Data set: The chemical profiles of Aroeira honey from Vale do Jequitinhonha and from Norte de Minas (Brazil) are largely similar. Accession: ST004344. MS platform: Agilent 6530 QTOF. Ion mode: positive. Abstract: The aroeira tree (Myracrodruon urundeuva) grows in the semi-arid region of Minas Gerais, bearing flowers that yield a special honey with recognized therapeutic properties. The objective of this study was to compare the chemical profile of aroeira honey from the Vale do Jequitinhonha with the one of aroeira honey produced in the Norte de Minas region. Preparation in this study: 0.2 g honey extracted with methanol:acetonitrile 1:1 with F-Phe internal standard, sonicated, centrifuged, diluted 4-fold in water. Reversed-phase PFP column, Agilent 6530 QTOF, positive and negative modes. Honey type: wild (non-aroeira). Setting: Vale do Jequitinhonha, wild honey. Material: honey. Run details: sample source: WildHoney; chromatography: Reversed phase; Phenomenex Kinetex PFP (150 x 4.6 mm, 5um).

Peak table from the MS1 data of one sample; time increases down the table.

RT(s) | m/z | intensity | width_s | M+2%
252 | 146.081 | 1.2e3 | 10 | -
252 | 114.997 | 1.1e3 | 10 | -
253 | 273.095 | 1.7e3 | 21 | -
253 | 142.993 | 1.5e3 | 6 | -
253 | 316.996 | 1.3e3 | 5 | -
254 | 113.964 | 2.9e3 | 12 | -
254 | 275.009 | 2.0e3 | 5 | -
254 | 188.999 | 1.7e3 | 7 | -
254 | 172.956 | 1.3e3 | 6 | -
254 | 297.242 | 1.2e3 | 4 | -
254 | 241.028 | 1.7e3 | 13 | -
254 | 238.981 | 1.4e3 | 8 | -
254 | 192.974 | 1.1e3 | 9 | -
255 | 236.148 | 9.7e2 | 4 | -
255 | 353.039 | 1.8e3 | 10 | -
255 | 332.989 | 1.2e3 | 4 | -
255 | 331.100 | 1.2e3 | 10 | -
255 | 161.002 | 1.0e3 | 7 | -
256 | 229.156 | 1.6e3 | 14 | -
256 | 123.046 | 9.9e2 | 23 | -
257 | 381.100 | 1.4e3 | 10 | -
257 | 142.906 | 1.1e3 | 21 | -
257 | 126.055 | 1.2e3 | 11 | -
257 | 172.953 | 1.0e3 | 3 | -
258 | 119.036 | 1.1e3 | 11 | -
258 | 142.050 | 1.1e3 | 7 | -
258 | 271.262 | 1.1e3 | 10 | -
259 | 156.978 | 1.2e3 | 5 | -
259 | 158.995 | 9.8e2 | 12 | -
259 | 316.994 | 9.6e2 | 8 | -
260 | 342.155 | 2.3e3 | 15 | -
260 | 170.994 | 1.2e3 | 6 | -
260 | 235.013 | 1.4e3 | 7 | -
261 | 198.929 | 9.8e2 | 3 | -
261 | 254.995 | 1.1e3 | 3 | -
261 | 114.970 | 1.1e3 | 23 | -
262 | 160.134 | 3.0e3 | 9 | -
262 | 140.959 | 1.6e3 | 4 | -
262 | 137.964 | 1.2e3 | 32 | -
263 | 234.149 | 1.1e3 | 27 | -
263 | 441.802 | 1.1e3 | 10 | -
264 | 125.023 | 1.5e3 | 32 | -
264 | 419.316 | 1.0e3 | 15 | -
264 | 179.070 | 1.0e3 | 7 | -
265 | 121.029 | 3.0e3 | 6 | -
265 | 391.285 | 2.8e3 | 109 | -
265 | 315.157 | 2.4e3 | 5 | -
265 | 174.992 | 2.3e3 | 9 | -
265 | 122.096 | 2.3e3 | 3 | -
265 | 109.944 | 2.1e3 | 3 | -
265 | 105.034 | 1.4e3 | 4 | -
265 | 579.294 | 1.2e3 | 3 | -
265 | 273.185 | 1.1e3 | 4 | -
265 | 125.928 | 9.6e2 | 6 | -
265 | 329.172 | 2.6e3 | 6 | -
265 | 167.034 | 2.6e3 | 5 | -
265 | 245.079 | 1.1e3 | 5 | -
265 | 316.998 | 1.1e3 | 10 | -
266 | 161.061 | 2.2e3 | 20 | -
266 | 279.160 | 2.4e3 | 19 | -
266 | 127.073 | 1.1e3 | 17 | -
267 | 133.064 | 9.5e2 | 6 | -
267 | 129.054 | 1.2e3 | 7 | -
267 | 943.991 | 9.8e2 | 8 | -
267 | 392.287 | 9.6e2 | 6 | -
268 | 229.157 | 1.3e3 | 3 | -
268 | 126.969 | 1.2e3 | 5 | -
268 | 126.056 | 2.2e3 | 8 | -
269 | 273.100 | 1.4e3 | 5 | -
269 | 441.806 | 1.0e3 | 7 | -
269 | 234.149 | 1.2e3 | 22 | -
269 | 271.263 | 1.1e3 | 7 | -
269 | 280.113 | 1.0e3 | 4 | -
269 | 156.960 | 1.0e3 | 3 | -
270 | 342.154 | 1.5e3 | 14 | -
270 | 132.102 | 3.5e3 | 11 | -
271 | 273.185 | 1.3e3 | 13 | -
271 | 265.117 | 1.1e3 | 14 | -
271 | 152.980 | 9.9e2 | 5 | -
271 | 134.942 | 9.8e2 | 9 | -
272 | 353.303 | 1.2e3 | 15 | -
272 | 105.034 | 1.1e3 | 6 | -
272 | 122.097 | 2.4e3 | 5 | -
272 | 393.298 | 2.4e3 | 42 | -
272 | 297.240 | 2.2e3 | 12 | -
272 | 134.894 | 1.9e3 | 17 | -
272 | 109.944 | 1.9e3 | 3 | -
272 | 135.081 | 1.1e3 | 19 | -
272 | 125.929 | 1.1e3 | 4 | -
273 | 229.155 | 2.7e3 | 11 | -
273 | 124.040 | 1.2e3 | 16 | -
273 | 158.996 | 1.2e3 | 33 | -
273 | 254.995 | 1.0e3 | 7 | -
273 | 303.149 | 9.8e2 | 12 | -
273 | 179.070 | 1.3e3 | 6 | -
273 | 204.057 | 1.2e3 | 10 | -
273 | 255.269 | 1.2e3 | 12 | -
273 | 219.019 | 1.1e3 | 3 | -
273 | 170.999 | 9.5e2 | 4 | -
274 | 327.070 | 2.0e3 | 14 | -
274 | 107.070 | 1.1e3 | 4 | -
274 | 141.959 | 1.2e3 | 13 | -
274 | 316.993 | 1.0e3 | 3 | -
275 | 329.173 | 2.5e3 | 11 | -
275 | 170.997 | 1.4e3 | 16 | -
275 | 331.101 | 1.3e3 | 11 | -
275 | 358.151 | 1.0e3 | 15 | -
275 | 174.989 | 1.8e3 | 4 | -
275 | 280.115 | 1.0e3 | 4 | -
276 | 140.987 | 9.5e2 | 6 | -
276 | 166.960 | 1.9e3 | 7 | -
277 | 347.094 | 1.1e3 | 6 | -
278 | 119.035 | 1.5e3 | 9 | -
278 | 152.982 | 1.4e3 | 3 | -
278 | 194.080 | 1.0e3 | 5 | -
280 | 332.989 | 1.1e3 | 15 | -
281 | 280.119 | 1.5e3 | 5 | -
282 | 109.944 | 2.1e3 | 4 | -
282 | 122.096 | 2.0e3 | 5 | -
282 | 175.919 | 1.4e3 | 15 | -
283 | 104.010 | 1.3e3 | 22 | -
284 | 122.054 | 1.0e3 | 21 | -
284 | 309.117 | 1.1e3 | 4 | -
284 | 381.101 | 1.0e3 | 16 | -
285 | 361.108 | 1.5e3 | 6 | -
285 | 365.134 | 1.5e3 | 17 | -
285 | 123.047 | 1.2e3 | 6 | -
285 | 137.965 | 1.1e3 | 16 | -
286 | 109.029 | 3.5e3 | 24 | -
286 | 382.147 | 1.1e3 | 41 | -
286 | 296.160 | 1.0e3 | 10 | -
286 | 161.066 | 2.5e3 | 11 | -
286 | 353.300 | 1.1e3 | 4 | -
286 | 249.154 | 9.5e2 | 5 | -
287 | 280.119 | 3.6e3 | 19 | -
287 | 114.948 | 1.4e3 | 12 | -
287 | 141.958 | 1.2e3 | 17 | -
287 | 194.082 | 1.2e3 | 7 | -
287 | 278.153 | 2.4e3 | 6 | -
287 | 231.142 | 1.7e3 | 16 | -
287 | 367.118 | 1.1e3 | 14 | -
287 | 129.055 | 1.1e3 | 3 | -
287 | 135.082 | 1.0e3 | 6 | -
288 | 275.111 | 1.6e3 | 10 | -
288 | 312.144 | 9.9e2 | 5 | -
288 | 308.114 | 4.0e3 | 25 | -
288 | 212.128 | 1.5e3 | 5 | -
288 | 259.136 | 1.5e3 | 18 | -
288 | 145.050 | 1.2e3 | 11 | -
289 | 146.059 | 1.1e3 | 8 | -
290 | 298.129 | 2.1e3 | 23 | -
290 | 132.005 | 1.1e3 | 34 | -
290 | 110.072 | 1.7e3 | 12 | -
290 | 193.930 | 1.1e3 | 33 | -
291 | 282.135 | 1.6e3 | 6 | -
291 | 309.120 | 1.4e3 | 7 | -
291 | 194.081 | 1.1e3 | 5 | -
292 | 109.944 | 2.0e3 | 4 | -
292 | 255.268 | 1.1e3 | 4 | -
292 | 137.966 | 9.7e2 | 6 | -
292 | 122.967 | 2.5e3 | 5 | -
292 | 329.174 | 1.5e3 | 4 | -
292 | 102.945 | 1.1e3 | 8 | -
293 | 167.034 | 1.6e3 | 12 | -
294 | 241.944 | 2.2e3 | 133 | -
294 | 365.135 | 1.8e3 | 4 | -
294 | 300.147 | 1.2e3 | 12 | -
294 | 142.125 | 9.7e2 | 7 | -
294 | 229.070 | 1.2e3 | 7 | -
295 | 111.044 | 1.5e3 | 11 | -
295 | 361.111 | 2.9e3 | 19 | -
295 | 506.191 | 1.4e3 | 8 | -
295 | 119.086 | 1.0e3 | 3 | -
295 | 312.141 | 9.7e2 | 9 | -
296 | 128.071 | 2.7e3 | 14 | -
296 | 345.060 | 1.1e3 | 12 | -
296 | 342.155 | 2.3e3 | 19 | -
297 | 300.145 | 9.7e2 | 26 | -
297 | 309.117 | 1.4e3 | 4 | -
298 | 166.058 | 2.1e3 | 8 | -
298 | 347.095 | 1.9e3 | 13 | -
298 | 273.095 | 1.3e3 | 7 | -
298 | 180.976 | 1.1e3 | 6 | -
298 | 465.123 | 1.1e3 | 5 | -
298 | 196.951 | 1.0e3 | 9 | -
299 | 259.133 | 1.4e3 | 5 | -
299 | 489.122 | 1.2e3 | 11 | -
299 | 137.061 | 2.8e3 | 8 | -
299 | 175.920 | 1.2e3 | 20 | -
299 | 226.046 | 1.1e3 | 7 | -
300 | 107.050 | 2.3e3 | 10 | -
300 | 118.066 | 2.1e3 | 6 | -
300 | 491.138 | 1.0e3 | 15 | -
300 | 316.999 | 1.0e3 | 7 | -
300 | 174.125 | 1.0e3 | 8 | -
300 | 109.066 | 2.1e3 | 7 | -
300 | 103.054 | 1.5e3 | 7 | -
300 | 122.024 | 1.5e3 | 6 | -
301 | 273.093 | 2.3e3 | 3 | -
301 | 282.134 | 1.8e3 | 16 | -
301 | 220.029 | 1.7e3 | 6 | -
301 | 331.100 | 1.6e3 | 16 | -
302 | 194.083 | 9.8e2 | 10 | -
302 | 330.156 | 2.3e3 | 9 | -
302 | 234.151 | 1.5e3 | 15 | -
302 | 324.144 | 1.2e3 | 17 | -
302 | 360.165 | 1.0e3 | 30 | -
303 | 143.034 | 3.7e3 | 19 | -
303 | 144.102 | 2.4e3 | 47 | -
303 | 180.066 | 1.5e3 | 7 | -
303 | 149.055 | 1.4e3 | 5 | -
303 | 157.008 | 1.2e3 | 29 | -
303 | 174.121 | 1.0e3 | 3 | -
304 | 314.093 | 1.7e3 | 9 | -
304 | 141.002 | 1.3e3 | 20 | -
304 | 180.978 | 1.3e3 | 22 | -
304 | 194.119 | 9.9e2 | 3 | -
304 | 219.048 | 1.7e3 | 10 | -
304 | 328.136 | 1.6e3 | 14 | -
304 | 114.064 | 1.0e3 | 9 | -
304 | 126.949 | 9.5e2 | 7 | -
305 | 358.149 | 1.4e3 | 15 | -
305 | 317.139 | 1.0e3 | 11 | -
305 | 381.102 | 1.0e3 | 6 | -
305 | 366.119 | 1.9e3 | 6 | -
305 | 488.173 | 1.2e3 | 11 | -
306 | 161.067 | 3.5e3 | 18 | -
306 | 338.121 | 1.1e3 | 13 | -
306 | 128.107 | 1.0e3 | 26 | -
307 | 273.094 | 2.0e3 | 7 | -
307 | 309.123 | 1.1e3 | 17 | -
307 | 196.954 | 1.1e3 | 13 | -
307 | 301.090 | 1.5e3 | 12 | -
307 | 114.948 | 1.1e3 | 12 | -
308 | 273.097 | 1.8e3 | 4 | -
308 | 365.124 | 1.7e3 | 10 | -
308 | 265.024 | 1.5e3 | 10 | -
308 | 137.964 | 1.4e3 | 12 | -
308 | 507.194 | 1.2e3 | 9 | -
308 | 249.153 | 1.1e3 | 11 | -
308 | 255.269 | 9.5e2 | 10 | -
308 | 150.091 | 1.5e3 | 4 | -
308 | 152.983 | 1.3e3 | 5 | -
309 | 231.142 | 1.9e3 | 16 | -
310 | 241.032 | 1.3e3 | 16 | -
310 | 234.149 | 1.2e3 | 12 | -
311 | 353.305 | 1.5e3 | 4 | -
311 | 126.968 | 1.1e3 | 26 | -
311 | 309.118 | 1.1e3 | 6 | -
311 | 340.138 | 9.8e2 | 14 | -
311 | 140.958 | 2.1e3 | 14 | -
311 | 279.159 | 1.6e3 | 27 | -
311 | 149.059 | 1.3e3 | 4 | -
311 | 109.944 | 1.1e3 | 8 | -
311 | 120.908 | 9.6e2 | 8 | -
312 | 220.081 | 1.6e3 | 7 | -
312 | 125.024 | 1.4e3 | 19 | -
312 | 441.297 | 1.1e3 | 14 | -
312 | 134.943 | 1.0e3 | 9 | -
312 | 104.010 | 1.0e3 | 7 | -
313 | 315.159 | 1.2e3 | 16 | -
313 | 114.948 | 1.0e3 | 9 | -
313 | 286.093 | 1.8e3 | 11 | -
313 | 331.158 | 1.2e3 | 9 | -
314 | 488.178 | 1.3e3 | 6 | -
314 | 141.958 | 1.2e3 | 14 | -
314 | 126.949 | 1.1e3 | 8 | -
314 | 216.123 | 1.5e3 | 15 | -
314 | 132.903 | 9.6e2 | 3 | -
315 | 219.048 | 2.1e3 | 21 | -
315 | 143.035 | 2.0e3 | 19 | -
315 | 507.190 | 1.1e3 | 10 | -
315 | 265.024 | 1.5e3 | 21 | -
316 | 212.127 | 1.1e3 | 8 | -
316 | 311.075 | 2.4e3 | 7 | -
316 | 135.045 | 1.1e3 | 12 | -
316 | 314.161 | 9.9e2 | 7 | -
317 | 221.092 | 1.5e3 | 5 | -
317 | 158.061 | 3.0e3 | 5 | -
317 | 294.205 | 1.5e3 | 4 | -
317 | 287.076 | 1.4e3 | 13 | -
318 | 175.087 | 3.5e3 | 7 | -
318 | 122.055 | 1.3e3 | 12 | -
318 | 158.997 | 9.6e2 | 10 | -
318 | 203.081 | 3.9e3 | 7 | -
318 | 115.039 | 1.1e3 | 30 | -
318 | 344.170 | 1.0e3 | 4 | -
318 | 296.114 | 1.0e3 | 9 | -
319 | 132.044 | 3.0e3 | 5 | -
319 | 157.076 | 1.7e3 | 6 | -
319 | 152.981 | 1.4e3 | 30 | -
319 | 174.115 | 1.3e3 | 6 | -
319 | 127.073 | 1.3e3 | 28 | -
320 | 130.066 | 2.8e3 | 8 | -
320 | 104.107 | 9.9e2 | 11 | -
321 | 166.960 | 1.5e3 | 15 | -
321 | 207.033 | 9.8e2 | 12 | -
321 | 129.054 | 9.8e2 | 6 | -
322 | 282.133 | 9.6e2 | 10 | -
322 | 419.316 | 1.1e3 | 16 | -
323 | 365.106 | 1.7e3 | 8 | -
323 | 102.944 | 9.5e2 | 11 | -
323 | 250.164 | 1.5e3 | 6 | -
323 | 181.097 | 1.0e3 | 4 | -
324 | 174.992 | 1.6e3 | 13 | -
324 | 344.138 | 1.8e3 | 4 | -
324 | 152.979 | 1.5e3 | 3 | -
324 | 287.111 | 1.4e3 | 14 | -
324 | 284.154 | 1.2e3 | 4 | -
325 | 284.150 | 1.3e3 | 7 | -
325 | 232.153 | 3.5e3 | 7 | -
325 | 241.155 | 3.2e3 | 29 | -
325 | 116.931 | 1.5e3 | 34 | -
325 | 382.147 | 1.3e3 | 16 | -
326 | 438.198 | 3.6e3 | 17 | -
326 | 250.167 | 1.5e3 | 3 | -
326 | 145.050 | 1.4e3 | 8 | -
326 | 216.126 | 1.0e3 | 7 | -
326 | 239.996 | 9.8e2 | 8 | -
326 | 309.059 | 1.2e3 | 14 | -
326 | 113.024 | 1.1e3 | 16 | -
327 | 146.061 | 2.4e3 | 8 | -
327 | 136.991 | 1.3e3 | 6 | -
327 | 393.297 | 1.6e3 | 18 | -
327 | 347.094 | 1.6e3 | 10 | -
327 | 125.024 | 1.5e3 | 24 | -
327 | 109.101 | 1.0e3 | 9 | -
328 | 182.997 | 3.6e3 | 6 | -
328 | 219.049 | 1.7e3 | 16 | -
328 | 204.064 | 1.4e3 | 12 | -
328 | 164.985 | 1.3e3 | 6 | -
328 | 430.157 | 2.8e3 | 5 | -
328 | 241.029 | 9.5e2 | 8 | -
329 | 344.134 | 2.0e3 | 9 | -
329 | 251.101 | 1.5e3 | 5 | -
329 | 232.061 | 2.4e3 | 6 | -
329 | 251.104 | 1.2e3 | 7 | -
329 | 148.077 | 1.1e3 | 6 | -
329 | 142.907 | 1.0e3 | 4 | -
329 | 126.951 | 9.8e2 | 5 | -
329 | 194.083 | 9.8e2 | 9 | -
330 | 198.113 | 2.3e3 | 8 | -
330 | 132.104 | 1.0e3 | 5 | -
330 | 122.096 | 2.8e3 | 13 | -
331 | 167.071 | 1.7e3 | 7 | -
331 | 216.123 | 1.2e3 | 9 | -
331 | 366.136 | 1.3e3 | 8 | -
331 | 478.190 | 1.1e3 | 6 | -
331 | 310.126 | 1.1e3 | 11 | -
331 | 141.003 | 9.9e2 | 12 | -
332 | 184.134 | 3.1e3 | 3 | -
332 | 324.143 | 2.2e3 | 4 | -
332 | 110.070 | 1.7e3 | 19 | -
332 | 130.064 | 1.4e3 | 9 | -
332 | 342.150 | 1.3e3 | 4 | -
332 | 340.142 | 1.8e3 | 9 | -
332 | 159.028 | 1.7e3 | 6 | -
332 | 358.150 | 1.5e3 | 25 | -
332 | 167.034 | 1.5e3 | 16 | -
332 | 135.029 | 1.4e3 | 4 | -
332 | 114.066 | 1.1e3 | 10 | -
333 | 245.091 | 2.1e3 | 6 | -
333 | 406.129 | 1.6e3 | 7 | -
333 | 110.035 | 9.8e2 | 7 | -
333 | 427.110 | 9.6e2 | 7 | -
333 | 175.087 | 2.2e3 | 7 | -
333 | 178.087 | 2.0e3 | 7 | -
333 | 313.090 | 2.0e3 | 12 | -
333 | 217.100 | 1.7e3 | 7 | -
333 | 306.082 | 1.7e3 | 5 | -
333 | 412.218 | 1.5e3 | 6 | -
333 | 258.132 | 1.4e3 | 4 | -
333 | 148.040 | 1.4e3 | 10 | -
333 | 246.135 | 1.3e3 | 3 | -
333 | 545.197 | 1.0e3 | 11 | -
334 | 291.073 | 1.8e3 | 6 | -
334 | 311.131 | 9.6e2 | 4 | -
334 | 102.128 | 2.9e3 | 31 | -
334 | 264.108 | 1.2e3 | 6 | -
335 | 309.059 | 1.6e3 | 15 | -
335 | 166.050 | 1.4e3 | 17 | -
335 | 317.086 | 1.0e3 | 6 | -
335 | 289.091 | 2.0e3 | 5 | -
335 | 116.072 | 1.8e3 | 5 | -
335 | 207.032 | 1.7e3 | 4 | -
335 | 286.091 | 1.3e3 | 7 | -
336 | 138.964 | 1.9e3 | 27 | -
336 | 286.095 | 1.2e3 | 5 | -
336 | 329.082 | 1.1e3 | 5 | -
336 | 265.027 | 1.3e3 | 7 | -
336 | 301.093 | 1.1e3 | 10 | -
337 | 170.081 | 2.8e3 | 5 | -
337 | 279.159 | 1.2e3 | 30 | -
337 | 126.948 | 1.2e3 | 9 | -
337 | 315.156 | 1.1e3 | 15 | -
337 | 102.945 | 1.0e3 | 18 | -
337 | 234.087 | 1.0e3 | 3 | -
337 | 103.054 | 9.8e2 | 9 | -
337 | 145.009 | 9.8e2 | 25 | -
337 | 122.064 | 9.8e2 | 5 | -
